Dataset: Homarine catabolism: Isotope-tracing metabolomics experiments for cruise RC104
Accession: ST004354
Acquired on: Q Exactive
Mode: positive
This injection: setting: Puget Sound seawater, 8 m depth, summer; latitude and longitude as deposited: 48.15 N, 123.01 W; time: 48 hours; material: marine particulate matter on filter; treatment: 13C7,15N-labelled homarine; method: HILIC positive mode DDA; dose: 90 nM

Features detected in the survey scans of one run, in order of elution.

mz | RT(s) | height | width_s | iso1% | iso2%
332.170 | 102 | 1.3e4 | 27 | - | -
298.186 | 102 | 1.1e4 | 15 | - | -
208.154 | 102 | 1.1e4 | 13 | - | -
466.264 | 102 | 1.1e4 | 24 | - | -
524.233 | 102 | 9.5e3 | 7 | - | -
268.211 | 102 | 8.9e3 | 10 | - | -
270.191 | 104 | 6.0e4 | 19 | - | -
292.175 | 104 | 4.5e4 | 25 | - | -
366.175 | 104 | 3.8e4 | 33 | - | -
279.159 | 104 | 3.3e4 | 31 | - | -
482.259 | 104 | 2.8e4 | 28 | - | -
366.212 | 104 | 2.7e4 | 27 | - | -
268.175 | 104 | 2.4e4 | 28 | - | -
200.164 | 104 | 1.8e4 | 31 | - | -
306.191 | 104 | 1.7e4 | 50 | - | -
464.249 | 104 | 1.5e4 | 31 | - | -
214.180 | 104 | 1.4e4 | 44 | - | -
213.112 | 104 | 1.3e4 | 34 | - | -
400.269 | 104 | 1.2e4 | 22 | - | -
207.138 | 104 | 1.1e4 | 27 | - | -
191.128 | 104 | 1.1e4 | 9 | - | -
251.164 | 104 | 1.0e4 | 9 | - | -
264.180 | 104 | 1.0e4 | 18 | - | -
360.201 | 104 | 1.0e4 | 10 | - | -
226.165 | 105 | 5.0e4 | 18 | - | -
460.275 | 105 | 3.3e4 | 19 | - | -
426.233 | 105 | 3.3e4 | 24 | - | -
398.202 | 105 | 2.7e4 | 24 | - | -
197.117 | 105 | 2.1e4 | 30 | - | -
330.227 | 105 | 1.8e4 | 22 | - | -
115.075 | 105 | 1.7e4 | 42 | - | -
512.270 | 105 | 1.6e4 | 39 | - | -
149.117 | 105 | 1.5e4 | 24 | - | -
123.117 | 105 | 1.2e4 | 24 | - | -
237.148 | 105 | 1.2e4 | 19 | - | -
243.122 | 105 | 1.1e4 | 21 | - | -
227.127 | 105 | 1.0e4 | 13 | - | -
242.175 | 105 | 1.0e4 | 21 | - | -
95.044 | 105 | 9.7e3 | 6 | - | -
394.207 | 106 | 6.0e4 | 24 | 18 | -
422.238 | 106 | 4.5e4 | 24 | - | -
210.170 | 106 | 4.0e4 | 21 | - | -
183.101 | 106 | 3.3e4 | 28 | - | -
384.237 | 106 | 2.7e4 | 40 | - | -
181.086 | 106 | 2.6e4 | 46 | - | -
216.123 | 106 | 2.5e4 | 27 | - | -
246.242 | 106 | 2.2e4 | 35 | - | -
428.212 | 106 | 2.0e4 | 24 | - | -
484.238 | 106 | 2.0e4 | 25 | - | -
380.191 | 106 | 2.0e4 | 34 | - | -
245.153 | 106 | 2.0e4 | 36 | - | -
336.201 | 106 | 1.8e4 | 21 | - | -
349.199 | 106 | 1.6e4 | 38 | - | -
276.180 | 106 | 1.5e4 | 30 | - | -
426.248 | 106 | 1.4e4 | 46 | - | -
454.228 | 106 | 1.3e4 | 18 | - | -
304.211 | 106 | 1.2e4 | 18 | - | -
300.180 | 106 | 1.1e4 | 35 | - | -
129.070 | 106 | 1.1e4 | 13 | - | -
247.133 | 106 | 8.4e3 | 16 | - | -
193.143 | 108 | 6.6e4 | 16 | - | -
352.160 | 108 | 2.6e4 | 30 | - | -
97.065 | 108 | 2.6e4 | 55 | - | -
221.169 | 108 | 2.6e4 | 31 | - | -
432.280 | 108 | 2.2e4 | 25 | - | -
314.196 | 108 | 1.9e4 | 37 | - | -
216.196 | 108 | 1.7e4 | 30 | - | -
196.118 | 108 | 1.5e4 | 19 | - | -
346.185 | 108 | 1.5e4 | 40 | - | -
404.202 | 108 | 1.4e4 | 12 | - | -
356.206 | 108 | 1.4e4 | 58 | - | -
428.300 | 108 | 1.4e4 | 19 | - | -
274.201 | 108 | 1.3e4 | 22 | - | -
331.138 | 108 | 1.2e4 | 15 | - | -
440.212 | 108 | 1.1e4 | 24 | - | -
247.117 | 108 | 1.0e4 | 15 | - | -
225.148 | 108 | 1.0e4 | 28 | - | -
145.101 | 108 | 1.0e4 | 19 | - | -
187.096 | 109 | 3.9e4 | 21 | - | -
328.196 | 109 | 3.6e4 | 21 | - | -
135.101 | 109 | 3.5e4 | 32 | - | -
382.207 | 109 | 2.3e4 | 29 | - | -
182.139 | 109 | 2.0e4 | 32 | - | -
209.153 | 109 | 1.3e4 | 30 | - | -
179.106 | 109 | 1.3e4 | 44 | - | -
111.081 | 109 | 1.3e4 | 56 | - | -
328.232 | 109 | 1.3e4 | 18 | - | -
191.106 | 109 | 1.3e4 | 25 | - | -
328.259 | 109 | 1.3e4 | 9 | - | -
398.217 | 109 | 1.2e4 | 24 | - | -
136.087 | 109 | 1.2e4 | 9 | - | -
205.122 | 109 | 1.2e4 | 24 | - | -
512.234 | 109 | 1.2e4 | 9 | - | -
127.112 | 109 | 9.7e3 | 10 | - | -
354.175 | 111 | 6.2e4 | 22 | 16 | -
388.253 | 111 | 5.4e4 | 21 | - | -
326.180 | 111 | 3.7e4 | 21 | - | -
244.154 | 111 | 3.2e4 | 29 | - | -
165.112 | 111 | 2.7e4 | 28 | - | -
123.080 | 111 | 2.4e4 | 40 | - | -
312.201 | 111 | 1.8e4 | 17 | - | -
442.228 | 111 | 1.5e4 | 27 | - | -
412.217 | 111 | 1.5e4 | 28 | - | -
186.149 | 111 | 1.4e4 | 39 | - | -
223.154 | 111 | 1.4e4 | 21 | - | -
331.190 | 111 | 1.4e4 | 42 | - | -
139.075 | 111 | 1.3e4 | 33 | - | -
151.112 | 111 | 1.2e4 | 8 | - | -
329.279 | 111 | 9.5e3 | 13 | - | -
217.191 | 112 | 4.2e4 | 34 | - | -
412.269 | 112 | 3.2e4 | 37 | - | -
173.136 | 112 | 2.4e4 | 35 | - | -
327.201 | 112 | 2.4e4 | 19 | - | -
316.222 | 112 | 1.9e4 | 18 | - | -
180.174 | 112 | 1.9e4 | 13 | - | -
347.183 | 112 | 1.6e4 | 25 | - | -
169.122 | 112 | 1.5e4 | 22 | - | -
209.117 | 112 | 1.5e4 | 36 | - | -
266.172 | 112 | 1.5e4 | 10 | - | -
291.143 | 112 | 1.4e4 | 19 | - | -
121.065 | 112 | 1.3e4 | 27 | - | -
252.144 | 112 | 1.2e4 | 19 | - | -
93.022 | 112 | 8.0e3 | 12 | - | -
119.086 | 114 | 2.5e4 | 46 | - | -
250.165 | 114 | 2.0e4 | 22 | - | -
149.096 | 114 | 1.8e4 | 53 | - | -
376.196 | 114 | 1.7e4 | 37 | - | -
109.065 | 114 | 1.7e4 | 56 | - | -
131.085 | 114 | 1.6e4 | 39 | - | -
337.149 | 114 | 1.3e4 | 18 | - | -
252.990 | 114 | 1.3e4 | 22 | - | -
215.128 | 114 | 1.1e4 | 10 | - | -
470.223 | 114 | 9.5e3 | 19 | - | -
218.211 | 115 | 4.9e4 | 28 | - | -
372.274 | 115 | 4.6e4 | 21 | 27 | -
117.055 | 115 | 4.4e4 | 21 | - | -
102.092 | 115 | 4.1e4 | 40 | - | -
155.106 | 115 | 3.2e4 | 44 | - | -
215.175 | 115 | 3.0e4 | 21 | - | -
329.243 | 115 | 2.0e4 | 18 | - | -
171.138 | 115 | 2.0e4 | 27 | - | -
334.185 | 115 | 1.9e4 | 45 | - | -
354.212 | 115 | 1.7e4 | 31 | - | -
348.165 | 115 | 1.4e4 | 32 | - | -
280.139 | 115 | 1.3e4 | 22 | - | -
175.112 | 115 | 1.0e4 | 34 | - | -
328.211 | 115 | 9.2e3 | 25 | - | -
233.102 | 117 | 4.3e4 | 16 | - | -
273.094 | 117 | 1.4e4 | 18 | - | -
152.107 | 117 | 9.8e3 | 18 | - | -
296.170 | 118 | 6.3e4 | 22 | - | -
265.154 | 118 | 5.6e4 | 21 | - | -
264.144 | 118 | 5.0e4 | 28 | - | -
174.149 | 118 | 3.0e4 | 25 | - | -
500.233 | 118 | 2.0e4 | 15 | - | -
181.122 | 118 | 1.5e4 | 50 | - | -
173.117 | 118 | 1.3e4 | 21 | - | -
154.122 | 118 | 1.3e4 | 23 | - | -
139.112 | 118 | 1.1e4 | 28 | - | -
320.206 | 118 | 9.7e3 | 22 | - | -
263.142 | 120 | 5.0e4 | 21 | - | -
236.113 | 120 | 4.0e4 | 25 | - | -
167.106 | 120 | 3.5e4 | 34 | - | -
422.201 | 120 | 3.2e4 | 20 | - | -
268.139 | 120 | 3.0e4 | 18 | - | -
430.228 | 120 | 2.4e4 | 23 | - | -
116.107 | 120 | 1.6e4 | 47 | - | -
336.165 | 120 | 1.1e4 | 31 | - | -
94.053 | 120 | 1.1e4 | 12 | - | -
272.149 | 120 | 9.5e3 | 13 | - | -
179.128 | 120 | 9.1e3 | 18 | - | -
219.057 | 121 | 2.8e4 | 14 | - | -
284.206 | 121 | 2.5e4 | 18 | - | -
107.086 | 121 | 2.0e4 | 41 | - | -
310.149 | 121 | 1.7e4 | 38 | - | -
253.152 | 121 | 1.3e4 | 14 | - | -
125.060 | 121 | 1.2e4 | 24 | - | -
275.233 | 123 | 6.0e4 | 13 | - | -
272.185 | 123 | 2.1e4 | 43 | - | -
117.066 | 123 | 7.7e3 | 17 | - | -
158.117 | 124 | 3.6e4 | 40 | - | -
191.091 | 124 | 3.0e4 | 17 | - | -
394.170 | 124 | 2.9e4 | 18 | - | -
248.185 | 124 | 1.4e4 | 23 | - | -
336.191 | 124 | 1.4e4 | 17 | - | -
166.046 | 124 | 8.6e3 | 22 | - | -
152.128 | 126 | 3.8e4 | 22 | - | -
226.128 | 126 | 3.4e4 | 16 | - | -
184.169 | 126 | 2.2e4 | 20 | - | -
372.201 | 126 | 1.2e4 | 25 | - | -
171.101 | 126 | 9.9e3 | 20 | - | -
176.143 | 126 | 9.0e3 | 20 | - | -
332.185 | 126 | 9.0e3 | 13 | - | -
302.207 | 127 | 4.8e4 | 23 | - | -
442.258 | 127 | 4.0e4 | 24 | 30 | -
160.133 | 127 | 3.2e4 | 20 | - | -
332.217 | 127 | 3.1e4 | 23 | - | -
362.253 | 127 | 2.3e4 | 14 | - | -
566.427 | 127 | 1.6e4 | 24 | - | -
318.181 | 127 | 1.4e4 | 16 | - | -
